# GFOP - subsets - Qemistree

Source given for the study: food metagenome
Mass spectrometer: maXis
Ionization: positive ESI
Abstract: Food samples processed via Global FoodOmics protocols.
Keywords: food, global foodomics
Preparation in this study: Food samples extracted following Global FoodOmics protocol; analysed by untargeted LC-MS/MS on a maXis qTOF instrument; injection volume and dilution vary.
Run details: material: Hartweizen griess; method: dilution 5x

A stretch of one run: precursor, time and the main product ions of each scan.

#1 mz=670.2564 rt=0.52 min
{"productMz": [622.0309, 166.0863, 623.0348, 171.0672, 120.0789, 163.0600, 145.0504, 127.0394, 167.0857, 540.0201],
 "y": [1000, 585, 186, 165, 155, 101, 97, 92, 50, 49]}

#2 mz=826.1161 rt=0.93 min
{"productMz": [622.0283, 188.0709, 205.0969, 623.0319],
 "y": [1000, 243, 189, 154]}

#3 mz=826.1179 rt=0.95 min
{"productMz": [622.0283, 188.0706, 623.0328, 205.0973, 189.0739],
 "y": [1000, 260, 141, 138, 42]}

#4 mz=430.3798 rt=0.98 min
{"productMz": [165.0902, 227.0802, 430.3770, 164.0828, 188.0709, 279.0676, 166.0945, 261.0607, 228.0811, 136.0862, 205.1018, 205.1232, 261.0323],
 "y": [1000, 517, 401, 245, 190, 115, 112, 112, 84, 68, 53, 53, 52]}

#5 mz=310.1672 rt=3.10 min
{"productMz": [251.0924, 175.0398, 207.0665, 147.0446, 252.0967, 208.0676, 236.0633, 176.0416, 167.0227, 208.0389],
 "y": [1000, 211, 208, 159, 114, 78, 63, 57, 49, 46]}

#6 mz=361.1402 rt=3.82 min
{"productMz": [156.0804, 229.0996, 157.0844, 129.0679, 183.0914, 168.0793, 230.0753, 212.0697, 130.0726, 106.0276, 188.0751],
 "y": [1000, 122, 109, 76, 56, 50, 44, 42, 36, 33, 31]}

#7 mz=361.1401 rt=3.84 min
{"productMz": [156.0800, 157.0839, 129.0706, 115.0365, 229.0974, 188.0698],
 "y": [1000, 133, 101, 52, 47, 45]}

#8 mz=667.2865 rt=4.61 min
{"productMz": [622.0261, 623.0390, 159.0930, 207.0638, 540.0059, 230.1118, 187.0867, 268.0759, 132.0824, 216.1174],
 "y": [1000, 170, 157, 101, 67, 61, 50, 46, 46, 44]}

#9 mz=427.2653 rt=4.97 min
{"productMz": [427.2669, 425.2487, 165.0893],
 "y": [1000, 183, 47]}

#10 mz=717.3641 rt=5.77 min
{"productMz": [717.3660, 715.3571, 555.3160, 358.1628, 262.2254],
 "y": [1000, 61, 55, 12, 11]}

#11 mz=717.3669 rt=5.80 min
{"productMz": [717.3671, 715.3525, 555.3221, 556.3129],
 "y": [1000, 176, 72, 27]}

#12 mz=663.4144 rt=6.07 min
{"productMz": [369.1951, 351.1833, 622.0299, 370.1982, 352.1859, 663.4120, 335.2192, 259.1258, 299.1213, 387.2013, 357.2055, 621.9537, 623.0299, 351.1359],
 "y": [1000, 966, 773, 286, 249, 198, 157, 88, 86, 73, 65, 60, 51, 45]}

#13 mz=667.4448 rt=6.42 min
{"productMz": [622.0285, 371.2115, 353.2012, 358.1630, 623.0288, 372.2151, 667.4530, 354.2034, 277.1339, 624.0303, 337.2351, 358.6711, 539.9943, 351.1853],
 "y": [1000, 405, 215, 150, 132, 107, 74, 55, 54, 41, 39, 36, 35, 34]}

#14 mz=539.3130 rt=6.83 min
{"productMz": [483.2486, 104.1077, 146.9811, 337.2740, 484.2523, 502.3326, 86.0969, 539.3123, 473.1995, 184.0744],
 "y": [1000, 250, 189, 160, 135, 41, 39, 36, 35, 33]}

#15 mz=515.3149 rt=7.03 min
{"productMz": [459.2487, 104.1078, 313.2743, 146.9821, 460.2505, 478.3319, 184.0727, 515.3137],
 "y": [1000, 311, 205, 120, 119, 64, 58, 30]}

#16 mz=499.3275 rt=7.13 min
{"productMz": [184.0737, 104.1077, 496.3411, 313.2761, 337.2734, 497.3430, 125.0013, 185.0697, 161.1310, 105.1124, 258.1081, 479.3310, 478.3249, 184.0384, 245.2276, 109.0995, 128.0414, 314.2756, 123.1159, 97.0274],
 "y": [1000, 264, 157, 119, 79, 69, 61, 57, 41, 40, 40, 38, 38, 34, 34, 32, 31, 31, 31, 30]}

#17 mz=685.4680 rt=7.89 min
{"productMz": [196.1331, 214.1439, 640.4153, 527.3347, 427.2793, 685.4762, 314.1963, 641.4229, 528.3412, 197.1364, 186.1476, 215.1450, 428.2814, 315.2003, 414.2462, 168.1401, 642.4288],
 "y": [1000, 549, 483, 371, 229, 196, 177, 169, 124, 86, 86, 58, 56, 55, 44, 37, 32]}

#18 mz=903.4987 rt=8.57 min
{"productMz": [903.4979, 286.9895, 304.9996, 601.5214, 599.5111, 287.9966],
 "y": [1000, 558, 98, 93, 88, 73]}

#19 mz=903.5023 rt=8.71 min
{"productMz": [903.5023, 286.9895, 305.0007, 599.5109, 601.5188, 603.5289, 263.2422],
 "y": [1000, 711, 127, 110, 84, 46, 36]}

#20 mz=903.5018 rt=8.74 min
{"productMz": [903.4958, 286.9909, 599.5011, 304.9991, 601.5193, 600.5023, 602.5429, 601.2714, 287.9940],
 "y": [1000, 783, 111, 102, 93, 51, 49, 45, 43]}

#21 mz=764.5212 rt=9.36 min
{"productMz": [164.0085, 764.5158, 623.5006, 601.5218, 624.5070, 120.9672, 721.4794, 722.4920, 602.5170, 184.0735, 441.2401, 625.5118, 439.2240, 603.5287, 641.5104, 265.2524, 723.4769, 575.5066, 182.0204, 145.9977, 120.9286, 123.1161],
 "y": [1000, 877, 740, 503, 414, 411, 365, 253, 182, 174, 111, 108, 102, 97, 65, 63, 63, 60, 58, 51, 47, 44]}

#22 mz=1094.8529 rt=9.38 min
{"productMz": [496.3587, 1094.8517, 497.3602, 498.3589, 184.0746, 804.5567, 307.2637],
 "y": [1000, 584, 331, 84, 43, 34, 30]}

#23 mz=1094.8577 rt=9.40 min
{"productMz": [496.3583, 1094.8542, 497.3622, 498.3621, 184.0758],
 "y": [1000, 442, 303, 94, 56]}

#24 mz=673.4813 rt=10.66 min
{"productMz": [575.5033, 576.5085, 313.2720, 239.2343, 263.2376, 577.5130, 155.0097, 337.2753, 151.1524, 109.1034, 123.1149, 573.4930, 652.6169, 393.2374, 264.2338, 137.1317],
 "y": [1000, 438, 111, 97, 82, 67, 55, 43, 43, 38, 36, 35, 35, 34, 33, 30]}

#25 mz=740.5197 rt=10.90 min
{"productMz": [603.5349, 604.5388, 265.2513, 599.4996, 164.0084, 740.5195, 601.5202, 577.5162, 308.2964, 339.2891, 600.5054, 697.4816, 109.1018, 184.0712, 602.5238],
 "y": [1000, 231, 106, 98, 98, 79, 73, 69, 59, 49, 46, 45, 35, 34, 32]}

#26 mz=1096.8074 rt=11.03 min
{"productMz": [307.2624, 263.2375, 308.2678, 245.2280, 133.0878, 264.2409, 239.1490, 309.2674, 327.1976, 1007.6520, 163.1485, 1008.6484, 283.1759, 89.0601, 904.5520, 95.0873, 149.1335],
 "y": [1000, 270, 187, 116, 77, 55, 53, 49, 44, 40, 38, 38, 36, 34, 33, 33, 32]}

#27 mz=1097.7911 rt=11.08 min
{"productMz": [307.2633, 308.2659, 263.2372, 245.2276, 1007.6490, 133.0865, 1097.8043, 1008.6497, 865.6295, 904.5490, 309.2751, 89.0607, 281.2437, 151.1121],
 "y": [1000, 222, 174, 96, 70, 69, 49, 45, 36, 35, 33, 32, 31, 30]}

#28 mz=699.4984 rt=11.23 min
{"productMz": [601.5182, 602.5244, 603.5263, 263.2398, 339.2921, 265.2541, 599.4948, 149.1341, 337.2726, 123.1167, 95.0867, 155.0117, 135.1178, 600.5082, 151.1502, 247.2445, 133.1018, 109.1013, 245.2236, 598.4863],
 "y": [1000, 411, 109, 102, 86, 82, 62, 59, 56, 51, 44, 43, 43, 40, 39, 33, 32, 31, 31, 31]}

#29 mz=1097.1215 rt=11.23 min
{"productMz": [307.2625, 263.2361, 308.2664, 245.2276, 133.0835, 309.2736, 1007.6499, 283.1737, 89.0607, 165.1637, 177.1131, 195.1232, 1093.7697, 1008.6478, 281.2466, 193.1594, 905.0473, 1051.6757, 207.1761, 163.1478, 179.1449],
 "y": [1000, 229, 201, 77, 75, 58, 56, 55, 48, 47, 46, 45, 45, 41, 40, 38, 37, 33, 33, 32, 31]}

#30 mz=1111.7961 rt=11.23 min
{"productMz": [307.2626, 308.2664, 263.2357, 245.2261, 177.1133, 133.0870, 89.0617, 1108.1082, 195.1220, 239.1483, 1108.7906, 926.5643, 927.0538, 865.6428, 175.1501, 821.5999, 777.5761, 924.6017, 309.2768, 283.1750, 95.0886, 289.2558],
 "y": [1000, 272, 245, 112, 96, 92, 78, 57, 57, 56, 56, 54, 49, 45, 44, 40, 38, 37, 36, 36, 35, 34]}

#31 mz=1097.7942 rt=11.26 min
{"productMz": [307.2637, 308.2663, 263.2372, 245.2250, 1097.8088, 133.0859, 1007.6580, 309.2719, 1007.6253, 283.1758, 239.1481, 904.5471, 177.1102, 264.2397, 281.2486, 865.6334, 831.5523, 1008.6679, 905.5568],
 "y": [1000, 238, 188, 140, 105, 79, 57, 55, 55, 50, 49, 43, 42, 40, 40, 36, 33, 33, 32]}

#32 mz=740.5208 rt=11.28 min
{"productMz": [603.5349, 604.5364, 265.2536, 308.2961, 339.2922, 740.5226, 164.0080, 599.5023, 577.5225, 121.1025, 697.4775],
 "y": [1000, 228, 133, 62, 59, 57, 52, 51, 47, 31, 31]}

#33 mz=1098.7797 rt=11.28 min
{"productMz": [307.2642, 1098.7911, 308.2667, 263.2374, 245.2282, 309.2720, 1007.6547, 1096.7925, 239.1516, 133.0862, 1008.6514, 905.0480, 264.2399, 904.5481, 147.1173, 177.1108, 821.6121, 289.2566, 865.6392, 613.3332, 246.2349, 657.4543],
 "y": [1000, 366, 278, 174, 145, 109, 82, 74, 69, 64, 60, 59, 48, 43, 41, 41, 39, 37, 36, 35, 33, 32]}

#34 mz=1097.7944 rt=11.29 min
{"productMz": [307.2630, 308.2683, 263.2378, 245.2274, 1007.6465, 133.0846, 264.2425, 281.2522, 239.1483, 137.1319, 123.1165, 905.0417, 165.1260, 177.1110, 309.2707, 151.1077, 175.1493, 161.1324],
 "y": [1000, 266, 186, 94, 84, 83, 64, 54, 47, 46, 43, 43, 43, 40, 40, 39, 35, 30]}

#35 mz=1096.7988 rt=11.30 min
{"productMz": [307.2639, 308.2663, 263.2374, 245.2253, 133.0864, 1007.6456, 309.2809, 281.2486, 1096.7975, 904.5381, 123.1192, 1008.6500, 1093.7593, 1093.4272, 821.6172],
 "y": [1000, 220, 190, 91, 69, 62, 52, 41, 41, 39, 34, 34, 34, 34, 33]}

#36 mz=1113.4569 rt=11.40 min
{"productMz": [307.2635, 308.2683, 1113.4457, 263.2375, 245.2275, 133.0822, 264.2403, 195.1228, 821.6144, 1111.8270, 89.0611, 161.1317, 175.1478, 177.1118, 188.1025, 927.0524, 239.1508, 193.1589, 283.1761, 1110.3027],
 "y": [1000, 200, 188, 181, 84, 68, 60, 52, 48, 45, 43, 43, 40, 39, 38, 37, 37, 37, 34, 32]}

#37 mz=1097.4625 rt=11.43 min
{"productMz": [307.2638, 263.2366, 308.2670, 245.2274, 1007.6506, 133.0843, 904.5464, 264.2416, 239.1503, 97.1003, 161.1319, 905.0670, 309.2777, 351.2896, 289.2512, 1008.6451, 123.1168, 179.1434],
 "y": [1000, 219, 198, 117, 74, 70, 45, 45, 37, 34, 33, 32, 32, 32, 31, 31, 31, 30]}

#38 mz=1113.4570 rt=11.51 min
{"productMz": [307.2638, 1113.4562, 308.2651, 263.2377, 245.2278, 133.0871, 195.1235, 264.2380, 926.5626, 927.0485, 309.2798, 351.2905, 137.1310, 175.1470, 177.1086, 147.1105, 89.0603, 283.1763, 179.1446, 927.5652, 281.2474, 1111.8020],
 "y": [1000, 285, 236, 172, 135, 131, 68, 63, 57, 48, 48, 48, 47, 46, 43, 39, 37, 36, 36, 35, 34, 34]}

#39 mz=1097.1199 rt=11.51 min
{"productMz": [307.2630, 308.2679, 263.2378, 245.2267, 133.0856, 309.2787, 1007.6531, 239.1516, 177.1141, 1008.6536, 264.2383, 904.5379, 161.1362, 281.2495, 865.6306, 151.1501, 163.1466, 109.1000, 327.2065, 179.1794, 919.5883, 613.3376],
 "y": [1000, 253, 185, 125, 95, 81, 74, 73, 64, 57, 48, 40, 38, 38, 37, 35, 35, 33, 33, 32, 32, 32]}

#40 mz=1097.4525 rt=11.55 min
{"productMz": [307.2635, 308.2673, 263.2364, 245.2266, 133.0860, 1007.6486, 309.2772, 239.1496, 821.6147, 283.1757, 177.1107, 195.1211, 865.6154, 281.2498, 904.5483, 1051.6740, 1008.6648, 264.2410, 289.2566, 95.0865, 905.5520],
 "y": [1000, 254, 234, 108, 103, 66, 65, 61, 48, 44, 39, 39, 37, 36, 36, 35, 34, 33, 32, 30, 30]}

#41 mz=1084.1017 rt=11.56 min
{"productMz": [307.2636, 1084.0974, 263.2365, 308.2679, 133.0862, 245.2236, 239.1494, 283.1731, 865.6290, 860.5157, 309.2749, 165.1267, 861.0200, 151.1130, 195.1233, 1007.6472, 147.1151, 351.2866, 325.2771, 821.6162, 613.3502, 95.0862],
 "y": [1000, 369, 305, 247, 120, 86, 60, 60, 60, 58, 52, 44, 43, 42, 41, 40, 39, 39, 38, 37, 36, 34]}

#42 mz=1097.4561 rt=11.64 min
{"productMz": [307.2634, 263.2368, 308.2665, 133.0876, 245.2263, 1007.6475, 865.6360, 195.1235, 904.5468, 1008.6605, 264.2427, 1051.6886, 289.2514, 309.2774, 135.1153, 1093.4413, 246.2312, 281.2527, 239.1420, 1093.7593, 165.1644],
 "y": [1000, 234, 189, 106, 96, 62, 47, 38, 37, 36, 35, 35, 33, 33, 33, 33, 32, 32, 31, 31, 30]}

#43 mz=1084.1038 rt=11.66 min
{"productMz": [307.2628, 1084.0957, 263.2363, 308.2677, 245.2274, 133.0851, 865.6324, 283.1787, 866.6435, 281.2465, 264.2396, 1007.6502, 177.1118, 309.2660, 195.1204, 860.5151, 629.4167, 246.2247, 393.2122, 728.4352, 89.0602, 81.0694],
 "y": [1000, 385, 265, 253, 147, 125, 73, 65, 58, 57, 52, 51, 49, 48, 44, 42, 39, 37, 35, 33, 32, 32]}

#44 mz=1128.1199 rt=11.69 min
{"productMz": [307.2638, 1128.1226, 263.2379, 308.2673, 245.2266, 133.0877, 309.2715, 246.2295, 165.1304, 177.1114, 195.1238, 239.1509, 307.2102, 351.2882, 151.1447, 279.2335, 327.2039, 283.1738, 949.5637, 1045.1656, 1073.7546, 161.1350],
 "y": [1000, 390, 197, 184, 157, 140, 78, 66, 59, 52, 51, 51, 50, 47, 45, 43, 42, 39, 39, 36, 36, 35]}

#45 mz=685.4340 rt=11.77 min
{"productMz": [685.4363],
 "y": [1000]}

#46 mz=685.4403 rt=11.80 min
{"productMz": [685.4357, 685.3279, 684.4609],
 "y": [1000, 60, 22]}

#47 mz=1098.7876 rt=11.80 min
{"productMz": [307.2640, 1098.7877, 263.2367, 308.2654, 133.0867, 245.2257, 1007.6469, 1096.7889, 821.6034, 264.2376, 195.1224, 239.1497, 283.1755, 865.6413, 909.6663, 163.1531, 1008.6641, 327.2007, 657.4633, 822.6078, 177.1118, 309.2724],
 "y": [1000, 426, 256, 175, 130, 104, 72, 63, 58, 57, 54, 50, 50, 47, 41, 41, 37, 36, 34, 33, 32, 32]}

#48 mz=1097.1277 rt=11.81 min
{"productMz": [307.2638, 308.2666, 263.2366, 245.2260, 133.0865, 865.6380, 1007.6510, 1093.1162, 1093.4521, 309.2719, 239.1476, 89.0610, 905.0523, 904.5453, 1008.6455, 151.1121, 821.6017, 264.2408, 1051.6781, 177.1131, 179.1797, 822.6165],
 "y": [1000, 227, 222, 119, 85, 69, 60, 57, 53, 48, 45, 42, 41, 40, 39, 39, 38, 36, 35, 35, 34, 32]}

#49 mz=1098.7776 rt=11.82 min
{"productMz": [307.2633, 1098.7866, 308.2673, 263.2373, 245.2267, 133.0856, 1007.6403, 309.2750, 1096.7915, 109.1003, 239.1471, 865.6154, 246.2305, 89.0608, 283.1739, 264.2416, 821.6042, 123.1200],
 "y": [1000, 399, 210, 163, 127, 118, 75, 62, 59, 53, 53, 45, 43, 41, 40, 36, 33, 30]}

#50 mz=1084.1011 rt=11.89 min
{"productMz": [307.2635, 1084.1024, 308.2660, 263.2371, 133.0860, 245.2260, 866.6484, 283.1754, 177.1122, 309.2704, 264.2382, 585.3969, 123.1168, 1007.6580, 151.0981, 351.2858, 865.6366, 325.2725, 861.0153, 910.6733, 239.1470, 327.1994],
 "y": [1000, 420, 205, 204, 131, 124, 59, 54, 52, 51, 50, 48, 47, 46, 44, 42, 41, 40, 39, 37, 35, 35]}

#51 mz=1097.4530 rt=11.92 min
{"productMz": [307.2622, 308.2672, 263.2364, 133.0873, 245.2262, 1007.6470, 239.1488, 309.2803, 865.6417, 149.1322, 264.2420, 904.5453, 1093.7731, 1051.6832, 283.1796, 1094.4342, 821.6252, 281.2444, 121.1026],
 "y": [1000, 254, 175, 136, 109, 76, 64, 51, 50, 50, 39, 39, 38, 35, 33, 32, 32, 31, 30]}

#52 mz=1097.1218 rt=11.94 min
{"productMz": [307.2634, 308.2670, 263.2380, 133.0864, 1007.6492, 245.2223, 905.0523, 264.2394, 821.6098, 309.2722, 926.5750, 177.1117, 865.6292, 1008.6493, 175.1494, 1093.4147, 97.1024, 1093.7844, 95.0855, 1094.0972, 1093.0880, 1051.6637],
 "y": [1000, 302, 245, 125, 93, 77, 65, 61, 54, 47, 43, 42, 41, 40, 37, 36, 35, 34, 34, 33, 33, 33]}

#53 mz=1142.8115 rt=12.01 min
{"productMz": [307.2637, 1142.8097, 263.2365, 308.2668, 133.0869, 245.2239, 309.2770, 239.1476, 149.1320, 179.1445, 971.0832, 177.1136, 289.2517, 264.2402, 281.2478, 83.0855, 89.0570, 283.1785, 927.0497, 151.1498],
 "y": [1000, 415, 283, 213, 115, 97, 74, 54, 50, 44, 44, 42, 42, 38, 35, 34, 33, 32, 32, 31]}

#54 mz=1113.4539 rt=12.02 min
{"productMz": [307.2635, 1113.4434, 308.2660, 263.2356, 245.2305, 133.0889, 283.1743, 177.1162, 351.2891, 195.1236, 239.1479, 309.2728, 927.0665, 95.0881, 151.1078, 1111.8019, 327.2010, 123.1154, 188.1039, 821.6165, 926.5511, 165.1240],
 "y": [1000, 372, 241, 160, 102, 86, 64, 62, 61, 57, 57, 50, 45, 41, 40, 37, 36, 34, 33, 33, 32, 31]}

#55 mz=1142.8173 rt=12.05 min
{"productMz": [307.2631, 1142.8186, 263.2380, 308.2685, 245.2251, 133.0861, 239.1483, 264.2406, 283.1744, 309.2730, 971.1008, 165.1616, 246.2360, 971.5977, 327.2012, 177.1096, 281.2457, 165.1239, 351.2867, 193.1582, 970.1100, 89.0602],
 "y": [1000, 524, 271, 270, 135, 117, 81, 79, 62, 59, 51, 48, 47, 46, 42, 42, 41, 36, 36, 36, 34, 34]}

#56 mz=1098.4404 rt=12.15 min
{"productMz": [307.2639, 1098.4384, 263.2384, 308.2645, 245.2244, 133.0860, 1096.8060, 1007.6603, 264.2411, 281.2460, 161.1345, 309.2757, 1051.6823, 179.1413, 1008.6461, 909.6511, 904.5458, 151.1127, 97.1021, 341.2312, 195.1216, 193.1599],
 "y": [1000, 289, 246, 167, 89, 82, 72, 66, 60, 54, 52, 50, 50, 40, 39, 39, 38, 35, 33, 32, 32, 31]}

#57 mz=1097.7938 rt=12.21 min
{"productMz": [307.2643, 308.2682, 263.2379, 1097.8066, 245.2275, 133.0889, 1007.6462, 309.2719, 89.0600, 821.6217, 283.1752, 1008.6507, 111.1174, 195.1177, 147.1162, 264.2372, 239.1492, 1094.1121, 351.2851, 909.6595, 905.0543, 838.5089],
 "y": [1000, 190, 173, 140, 132, 72, 58, 50, 46, 46, 41, 39, 39, 38, 36, 36, 35, 34, 34, 33, 32, 32]}

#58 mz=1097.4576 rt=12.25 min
{"productMz": [307.2635, 308.2671, 263.2378, 245.2310, 133.0853, 309.2779, 239.1517, 1007.6548, 905.0483, 1051.6749, 865.6371, 195.1229, 177.1144, 95.0867, 246.2277, 163.1515, 179.1799, 910.6641, 909.6713, 1008.6543, 165.1607, 281.2517],
 "y": [1000, 225, 197, 108, 82, 75, 74, 69, 61, 54, 52, 46, 42, 39, 38, 35, 35, 35, 34, 34, 33, 33]}

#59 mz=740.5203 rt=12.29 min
{"productMz": [603.5362, 164.0069, 740.5178, 604.5375, 308.2938, 697.4738, 599.4981, 120.9663, 577.5207, 135.1193, 461.1945, 265.2554, 463.2191, 698.4865, 578.5220, 339.2884],
 "y": [1000, 237, 217, 213, 104, 91, 82, 79, 67, 64, 59, 59, 53, 50, 46, 43]}

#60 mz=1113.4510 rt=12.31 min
{"productMz": [307.2646, 1113.4515, 308.2661, 263.2412, 245.2265, 133.0877, 177.1142, 309.2730, 97.1012, 264.2408, 1111.8297, 89.0619, 95.0869, 1101.8550, 1111.3181, 147.1150, 865.6406, 283.1774, 195.1248, 866.6521, 111.1122, 123.1192],
 "y": [1000, 498, 224, 160, 109, 81, 75, 64, 58, 54, 54, 52, 48, 47, 46, 45, 44, 43, 37, 36, 35, 34]}

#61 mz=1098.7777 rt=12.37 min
{"productMz": [307.2638, 1098.7849, 308.2681, 263.2380, 245.2272, 133.0875, 1007.6508, 1096.8024, 1008.6533, 904.5510, 109.1008, 281.2506, 135.1165, 333.2791, 175.1435, 246.2307, 905.5547, 657.9471, 865.6487, 821.6139, 239.1528, 311.2955],
 "y": [1000, 591, 214, 212, 83, 74, 69, 59, 53, 51, 47, 42, 38, 38, 36, 36, 35, 35, 35, 32, 32, 31]}

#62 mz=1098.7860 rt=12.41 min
{"productMz": [307.2635, 1098.7839, 308.2684, 263.2368, 245.2272, 1096.8082, 1007.6511, 133.0852, 195.1228, 905.0472, 1008.6498, 177.1147, 175.1482, 89.0607, 351.2912, 283.1719, 109.1028, 309.2810, 149.1326, 133.1029, 97.1026, 821.5981],
 "y": [1000, 703, 193, 179, 131, 116, 94, 89, 62, 61, 55, 52, 50, 39, 38, 37, 37, 37, 36, 35, 34, 32]}

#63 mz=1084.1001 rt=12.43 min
{"productMz": [307.2632, 1084.1022, 308.2679, 263.2367, 133.0868, 245.2255, 865.6286, 351.2891, 1007.6506, 281.2464, 327.1985, 264.2389, 195.1262, 165.1672, 147.1159, 794.9567, 909.6626, 175.1511, 1008.6497, 1010.1342, 283.1800, 1053.1912],
 "y": [1000, 667, 239, 226, 133, 102, 72, 59, 57, 54, 54, 53, 48, 44, 36, 36, 36, 35, 35, 34, 34, 33]}
